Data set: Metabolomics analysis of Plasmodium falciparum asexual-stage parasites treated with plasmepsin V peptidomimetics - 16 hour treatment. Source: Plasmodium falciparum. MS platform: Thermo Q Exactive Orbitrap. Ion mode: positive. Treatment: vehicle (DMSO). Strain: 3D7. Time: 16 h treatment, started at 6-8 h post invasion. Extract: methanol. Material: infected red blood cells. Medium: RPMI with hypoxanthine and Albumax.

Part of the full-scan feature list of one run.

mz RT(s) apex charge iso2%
239.085 635 5.0e6 - -
239.009 635 1.2e6 - -
607.244 635 1.0e6 - -
239.080 636 5.3e6 - -
450.193 636 2.9e6 1 -
239.064 636 2.8e6 - -
284.163 636 2.4e6 - -
239.138 636 2.2e6 - -
510.679 636 6.7e5 - -
499.688 636 6.4e5 - -
88.075 636 5.1e5 - -
248.149 636 9.8e5 - -
651.207 636 6.7e5 - -
356.184 636 5.3e5 - -
1063.310 637 1.0e6 1 -
804.230 637 6.4e5 1 -
372.198 640 4.9e5 - -
239.145 641 1.5e6 - -
472.175 641 5.5e5 - -
371.203 642 1.9e6 - -
162.076 642 7.8e5 - -
118.074 643 5.9e5 - -
118.100 643 5.1e5 - -
234.077 644 2.4e6 1 -
118.086 646 7.7e7 1 -
128.953 648 1.2e6 - -
132.102 649 2.4e7 1 -
86.096 649 2.6e6 1 -
118.093 649 5.7e5 - -
118.078 649 4.9e5 - -
154.084 650 1.4e6 1 -
351.250 650 1.1e6 2 -
150.058 671 1.6e7 1 5
188.128 671 5.3e6 1 -
133.032 671 1.9e6 1 5
104.053 671 5.7e5 1 -
205.097 678 2.2e6 - -
188.070 678 8.2e5 1 -
186.112 678 5.2e5 - -
187.108 684 3.4e6 1 1
206.101 684 4.8e5 1 -
198.124 694 5.7e6 1 1
217.118 694 2.3e6 - -
234.917 695 5.2e5 - -
224.113 701 4.7e5 - -
160.097 707 6.0e5 - -
189.123 708 7.5e5 1 -
130.086 712 3.6e6 - -
204.086 712 2.4e6 1 -
186.076 712 6.5e5 - -
244.079 713 3.1e6 - -
213.098 719 2.1e6 1 -
176.128 720 9.7e5 1 3
222.097 722 1.2e6 - -
203.139 724 2.9e6 - -
140.068 724 5.6e5 - -
118.086 725 9.1e6 1 -
172.133 730 4.9e6 1 -
278.116 735 5.9e5 1 -
194.117 739 6.6e5 - -
327.158 739 6.0e5 1 -
116.070 740 5.3e7 1 -
274.092 743 4.9e5 - -
229.154 744 1.4e6 1 -
262.128 752 4.1e6 1 2
344.090 753 1.7e6 1 4
160.133 759 4.5e6 1 4
255.100 761 3.8e6 1 4
162.112 762 4.4e7 1 1
146.117 762 9.7e6 1 -
322.106 762 4.8e5 - -
182.081 768 1.3e7 1 -
204.063 768 2.5e6 - -
165.054 768 1.3e6 1 -
220.037 768 1.1e6 - -
144.102 768 7.0e5 1 -
226.045 768 5.3e5 - -
136.075 769 5.8e5 - -
385.129 777 4.9e5 1 8
406.131 787 1.0e6 1 5
384.149 787 8.3e5 1 4
327.129 787 6.0e5 1 -
422.105 787 1.3e6 1 8
274.092 790 6.0e5 1 -
166.053 792 7.5e5 1 -
203.052 792 5.8e5 1 -
198.097 798 5.4e5 1 -
180.086 798 4.8e5 1 -
219.026 801 1.5e6 - -
293.063 804 1.2e6 - -
230.113 804 1.0e6 - -
250.050 806 1.8e6 - -
348.069 809 3.7e6 1 -
686.096 811 6.1e5 - -
212.095 812 2.3e7 - -
214.091 812 1.0e6 1 -
149.023 812 7.4e5 1 -
198.124 812 5.4e5 1 -
333.564 813 8.5e5 - -
123.055 813 5.2e5 - -
664.115 816 9.7e6 1 7
332.561 817 1.3e7 2 -
542.068 817 2.3e6 1 5
702.070 817 1.2e6 - -
524.057 818 5.2e5 1 -
221.042 822 1.6e7 1 7
387.146 825 1.1e6 1 -
228.144 825 4.6e5 1 -
183.086 826 1.5e7 1 1
200.113 826 4.7e6 1 -
205.068 826 4.5e6 - -
165.076 826 3.6e6 1 -
191.102 826 1.6e6 1 -
147.065 826 1.6e6 1 -
129.054 826 7.7e5 - -
279.047 826 4.9e5 1 -
258.109 830 1.3e7 1 2
473.119 834 1.0e6 1 5
344.065 837 9.0e5 1 -
711.068 843 5.1e5 - -
132.066 844 3.0e7 1 1
713.065 844 8.3e5 - -
251.123 844 6.6e5 - -
86.060 844 5.2e5 - -
733.995 845 5.0e5 - -
715.062 847 5.2e5 - -
199.100 848 1.3e6 - -
132.090 848 1.3e6 - -
203.052 849 5.6e5 - -
145.049 851 5.0e5 - -
308.090 852 2.4e7 1 4
198.097 852 1.9e7 - -
180.086 852 3.0e6 1 -
346.046 852 2.0e6 1 11
132.038 852 9.1e5 - -
132.035 853 8.0e5 - -
132.114 853 7.9e5 - -
132.076 854 3.2e8 1 -
263.146 854 2.1e6 - -
90.055 855 4.0e6 1 -
133.074 855 3.2e6 1 -
276.727 857 6.3e5 - -
132.063 857 5.1e5 - -
315.142 859 6.1e5 - -
120.065 860 2.5e6 - -
129.066 860 2.3e6 - -
252.107 860 9.4e5 - -
262.050 860 5.9e5 - -
184.073 861 1.2e8 1 -
112.896 863 7.1e5 - -
186.077 864 1.0e6 1 -
184.090 864 7.5e5 - -
184.095 865 5.9e5 - -
184.042 865 5.3e5 - -
184.087 865 4.7e5 - -
222.029 868 5.8e6 - -
156.077 869 1.4e7 1 -
194.032 869 1.1e6 - -
249.108 871 5.1e5 - -
214.083 872 1.4e6 - -
230.095 872 5.1e5 - -
148.060 877 2.6e7 1 1
219.026 877 1.2e7 1 7
186.016 877 1.1e6 - -
223.972 878 8.2e5 1 17
261.927 878 5.5e5 - -
250.051 879 3.7e6 1 11
147.057 883 8.0e5 - -
147.099 883 7.5e5 - -
147.122 885 6.1e5 - -
167.022 885 5.0e5 - -
147.088 886 1.7e6 - -
147.086 886 1.2e6 - -
101.071 886 8.7e5 - -
130.060 886 5.4e5 - -
185.032 887 1.1e7 1 8
491.299 887 9.9e5 - -
717.465 887 6.3e5 1 -
147.126 887 4.9e5 - -
222.988 888 1.5e6 - -
147.076 889 2.2e8 1 1
148.073 889 1.7e6 - -
130.050 890 6.0e7 1 1
147.092 891 8.3e5 - -
147.064 892 1.7e6 1 -
147.057 892 1.2e6 - -
147.097 892 8.0e5 - -
147.031 892 6.8e5 - -
130.039 892 4.8e5 - -
147.067 897 6.7e5 - -
134.045 898 5.9e5 - -
87.044 898 4.7e5 - -
104.070 902 6.2e6 1 -
87.044 902 5.4e5 1 -
245.113 908 1.9e6 1 1
171.016 909 2.4e6 - -
133.061 911 3.4e6 1 -
244.165 911 8.8e5 - -
276.831 920 9.1e5 - -
232.841 923 7.8e5 - -
